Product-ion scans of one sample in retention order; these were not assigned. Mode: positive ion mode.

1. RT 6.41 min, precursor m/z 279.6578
240.099=24
228.976=9
219.057=9
216.982=43
198.971=19
190.963=40
185.080=9
184.074=100
181.027=16
180.962=12
172.952=23
162.949=11
136.932=12
135.923=10
128.987=9
125.001=60
104.108=28
86.097=12

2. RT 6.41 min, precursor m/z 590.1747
473.188=7
361.205=7
355.206=7
348.101=8
338.205=28
337.205=100
320.181=8
319.195=18
271.138=8
263.182=6
254.996=6
240.101=85
228.978=8
223.028=6
184.074=78
181.026=8
125.000=6
112.991=6

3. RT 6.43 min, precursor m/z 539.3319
502.259=4
484.256=4
483.251=50
483.200=5
473.197=8
338.279=8
337.274=94
337.205=8
263.244=5
240.101=16
184.072=5
181.022=4
161.131=4
147.120=4
146.983=100
104.109=10
95.084=8
86.094=6

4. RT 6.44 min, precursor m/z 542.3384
484.254=4
483.251=13
338.278=7
337.275=24
240.104=2
184.074=100
146.983=40
125.000=3
104.108=3
86.099=2

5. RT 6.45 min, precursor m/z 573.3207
401.293=4
337.207=2
335.073=3
315.276=3
314.276=18
313.275=100
278.156=2
261.038=5
240.102=4
239.234=5
185.076=2
184.073=7
173.025=2
163.056=3
155.012=18
111.118=3
109.029=2
104.105=3

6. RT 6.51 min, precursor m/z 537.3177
365.104=38
315.802=38
265.079=35
184.075=100
145.051=38

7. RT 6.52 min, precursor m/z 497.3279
494.324=3
457.237=10
336.253=4
335.252=10
311.259=4
261.220=6
185.133=4
185.078=14
184.074=100
127.037=3
124.997=12
121.100=5
115.076=3
109.065=4
105.115=4
104.106=18
97.024=4
85.032=3

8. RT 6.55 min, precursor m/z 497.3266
473.199=46
457.233=100
337.270=30
335.256=69
261.223=35
195.004=16
184.074=94
159.119=19
149.134=27
135.117=24
133.102=22
131.087=19
121.102=32
109.102=23
107.086=22
97.030=30
95.087=33
93.072=27

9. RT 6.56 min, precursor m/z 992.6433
622.040=3
537.309=4
480.306=4
479.297=16
478.293=59
473.200=4
461.287=5
460.284=18
417.241=8
338.279=18
337.273=100
311.260=3
306.279=8
263.237=6
216.065=9
155.011=5
142.031=4
129.104=3

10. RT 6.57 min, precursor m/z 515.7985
335.260=18
262.222=12
261.223=100
243.213=25
187.147=18
173.131=27
159.119=12
149.134=13
147.117=14
145.102=16
135.117=25
131.085=14
123.118=13
121.101=24
119.086=12
109.102=11
107.086=16
95.086=22

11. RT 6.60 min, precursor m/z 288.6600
274.033=12
272.988=19
256.004=53
252.959=18
237.994=18
232.952=14
231.931=37
214.941=48
196.932=16
188.924=25
184.075=100
181.024=14
163.013=13
131.001=10
125.000=33
104.108=23
98.985=11
95.086=10

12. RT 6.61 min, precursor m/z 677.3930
675.358=13
674.906=13
516.308=14
515.318=100
484.243=15
483.251=10
473.191=13
421.138=12
347.099=12
233.162=10
184.076=11
149.131=13
104.104=19
96.079=14

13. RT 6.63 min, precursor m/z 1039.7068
522.346=4
521.342=25
520.339=100
502.329=5
184.074=21
104.108=10

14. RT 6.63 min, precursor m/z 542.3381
526.329=3
502.329=4
485.255=4
484.252=24
483.248=100
473.199=3
439.223=2
338.277=4
337.274=14
337.204=3
258.112=2
185.076=3
184.074=79
146.983=20
125.001=4
105.112=3
104.108=41
86.097=4

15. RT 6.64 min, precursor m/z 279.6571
228.979=19
216.979=55
210.969=8
198.970=27
192.959=9
190.965=53
184.075=100
180.957=13
172.954=25
162.948=11
154.943=14
149.018=19
136.930=20
131.001=12
125.001=25
112.991=18
104.108=40
86.097=8

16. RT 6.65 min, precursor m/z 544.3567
526.331=3
484.252=3
483.248=9
258.111=2
185.078=5
184.074=100
146.983=2
125.000=5
104.108=18
86.097=3

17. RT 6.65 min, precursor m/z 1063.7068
1061.653=2
546.347=5
545.343=25
544.340=92
543.325=9
542.321=31
526.331=5
522.347=5
521.343=24
520.339=100
502.329=6
484.254=4
483.249=13
185.078=3
184.074=51
104.108=29

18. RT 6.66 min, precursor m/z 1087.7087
1085.655=4
569.342=5
568.338=17
567.324=10
566.321=21
546.346=6
545.343=29
544.339=100
543.326=8
542.323=23
526.329=5
521.343=6
520.340=24
508.255=4
507.248=13
483.249=13
184.074=42
104.108=31

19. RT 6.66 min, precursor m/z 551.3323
526.327=22
502.330=18
502.264=11
497.200=16
483.251=8
479.189=11
474.204=8
473.197=14
344.193=7
343.197=27
337.203=11
319.194=8
240.101=16
216.983=8
184.076=66
124.999=11
104.108=100
86.098=8

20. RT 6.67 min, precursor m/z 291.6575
258.040=10
228.979=17
216.980=71
210.965=7
198.971=22
190.965=46
184.075=100
180.959=13
172.953=23
167.027=9
162.948=15
149.013=14
136.932=15
125.001=22
112.994=8
104.107=49
98.985=9
86.096=7

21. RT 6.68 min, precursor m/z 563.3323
526.332=10
508.256=5
507.248=100
497.206=7
479.188=8
383.258=3
361.273=4
361.203=6
344.196=3
343.194=11
240.101=5
203.177=4
184.074=18
181.029=4
146.982=22
119.086=3
104.108=58
86.094=5

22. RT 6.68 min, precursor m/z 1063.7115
566.323=7
546.338=4
545.341=20
544.339=100
542.324=18
526.326=6
522.338=6
521.341=22
520.340=100
507.240=3
502.318=4
485.266=3
484.241=3
483.240=6
184.075=71
105.108=3
104.107=42
86.101=3

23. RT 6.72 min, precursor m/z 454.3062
314.279=37
313.276=100
301.182=5
282.281=7
257.257=9
239.236=13
203.932=6
163.118=6
159.145=6
137.132=6
124.014=5

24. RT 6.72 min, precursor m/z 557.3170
331.281=3
315.281=2
314.278=18
313.274=100
275.257=3
257.249=9
240.241=12
239.238=53
221.225=7
191.000=3
184.071=2
137.135=4
123.117=3
109.102=3
95.087=8

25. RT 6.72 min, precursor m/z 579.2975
561.262=4
445.290=3
395.278=5
355.272=7
354.271=29
353.266=100
341.049=5
323.040=4
249.004=14
230.993=12
212.987=7
149.020=5
115.034=3

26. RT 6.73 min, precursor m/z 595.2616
577.239=9
535.219=10
387.241=13
375.026=19
369.231=22
357.024=10
332.222=12
331.219=48
313.206=26
300.991=100
282.980=70
265.970=10
264.970=28
258.983=10
242.983=13
219.020=16
201.009=29
182.998=8

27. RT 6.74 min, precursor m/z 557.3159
315.281=2
314.277=21
313.274=100
275.258=3
258.250=3
257.248=16
240.242=11
239.238=54
221.228=6
191.001=7
165.163=2
137.134=3
123.117=6
109.101=15
109.029=3
97.102=3
95.087=11

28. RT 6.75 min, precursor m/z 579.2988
481.306=2
395.275=2
354.270=18
353.268=100
341.048=5
313.274=3
249.008=11
230.994=11
212.984=5
149.023=4
115.035=2

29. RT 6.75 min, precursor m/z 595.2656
577.229=11
535.226=19
387.239=21
375.025=26
369.232=17
331.216=57
313.204=29
302.998=12
300.991=86
282.980=100
264.970=41
258.979=11
246.962=9
219.018=13
201.010=17
191.023=9
182.998=14
161.013=13

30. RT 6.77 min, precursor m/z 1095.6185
541.293=9
540.291=24
539.288=100
538.308=13
537.303=41
314.276=3
313.273=14
265.039=2
240.241=3
239.238=28
209.014=4
191.002=5
151.005=2

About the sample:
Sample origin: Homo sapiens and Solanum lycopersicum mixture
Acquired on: maXis
Serum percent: 75
Material: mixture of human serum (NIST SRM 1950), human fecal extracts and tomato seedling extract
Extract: 70/30 methanol/water, SPE Oasis HLB
Dataset: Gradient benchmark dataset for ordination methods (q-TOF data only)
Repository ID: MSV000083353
